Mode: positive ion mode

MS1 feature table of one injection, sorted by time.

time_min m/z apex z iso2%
13.52 223.985 1.7e1 - -
13.52 140.956 1.0e1 - -
13.53 507.246 1.1e1 - -
13.54 542.181 1.2e1 - -
13.55 965.520 2.4e1 - -
13.56 241.890 1.7e1 - -
13.57 417.247 1.8e1 - -
13.57 284.911 1.5e1 - -
13.57 529.393 1.4e1 - -
13.57 137.966 1.1e1 - -
13.58 540.192 3.6e1 - -
13.58 491.287 1.9e1 - -
13.60 531.269 1.2e1 - -
13.61 165.988 1.7e1 - -
13.61 142.993 1.4e1 - -
13.61 101.508 1.1e1 - -
13.61 466.264 4.6e1 - -
13.61 271.093 2.5e1 - -
13.61 154.972 1.1e1 - -
13.62 483.271 5.3e1 - -
13.62 965.535 3.1e1 - -
13.63 290.608 3.2e1 - -
13.63 711.207 1.3e1 - -
13.64 839.480 2.4e1 - -
13.64 639.144 1.9e1 - -
13.64 100.012 1.4e1 - -
13.65 313.268 1.3e1 - -
13.66 302.977 4.9e1 - -
13.66 186.978 3.4e1 - -
13.66 115.962 2.3e1 - -
13.66 245.879 1.6e1 - -
13.66 538.187 1.3e1 - -
13.66 491.165 1.2e1 - -
13.67 158.965 2.0e1 - -
13.67 579.200 1.3e1 - -
13.67 467.266 1.3e1 - -
13.67 113.013 4.1e1 - -
13.68 270.093 4.9e1 - -
13.68 839.498 3.5e1 - -
13.68 304.967 2.1e1 - -
13.68 966.545 1.9e1 - -
13.68 156.988 1.4e1 - -
13.69 840.490 2.2e1 - -
13.71 291.606 1.6e1 - -
13.72 839.508 3.8e1 - -
13.72 141.958 2.5e1 - -
13.72 101.071 1.7e1 - -
13.72 536.182 1.3e1 - -
13.74 243.881 3.5e1 - -
13.74 186.982 3.5e1 - -
13.74 142.990 1.5e1 - -
13.74 263.234 1.2e1 - -
13.75 245.879 1.7e1 - -
13.75 117.963 1.4e1 - -
13.75 137.965 1.1e1 - -
13.76 417.237 1.9e1 - -
13.78 100.011 2.5e1 - -
13.78 524.366 3.1e1 - -
13.79 113.963 1.4e1 - -
13.81 243.886 4.0e1 - -
13.81 140.995 3.9e1 - -
13.81 115.965 2.9e1 - -
13.81 154.968 1.2e1 - -
13.82 128.954 1.1e1 - -
13.83 895.398 1.6e1 - -
13.86 839.487 4.2e1 - -
13.86 140.993 3.1e1 - -
13.86 101.506 1.6e1 - -
13.87 113.966 1.7e1 - -
13.88 243.889 3.9e1 - -
13.89 243.885 4.3e1 - -
13.89 145.955 2.4e1 - -
13.89 284.910 1.8e1 - -
13.89 113.961 1.3e1 - -
13.89 141.984 4.4e1 - -
13.89 223.991 2.1e1 - -
13.93 115.968 3.2e1 - -
13.93 158.966 1.8e1 - -
13.94 143.961 6.2e1 - -
13.94 895.429 2.0e1 - -
13.96 182.965 2.9e1 - -
13.96 165.991 1.5e1 - -
13.99 599.411 1.6e1 - -
14.00 158.961 1.8e1 - -
14.00 117.959 1.4e1 - -
14.00 142.990 1.3e1 - -
14.00 140.993 4.2e1 - -
14.02 839.505 3.1e1 - -
14.02 137.962 1.2e1 - -
14.03 284.909 1.8e1 - -
14.04 243.888 4.2e1 - -
14.04 186.985 3.5e1 - -
14.04 156.989 1.6e1 - -
14.05 840.512 2.2e1 - -
14.05 100.009 1.7e1 - -
14.05 447.272 1.6e1 - -
14.06 141.981 5.2e1 - -
14.06 337.272 3.5e1 - -
14.06 263.237 3.3e1 - -
14.07 101.076 1.5e1 - -
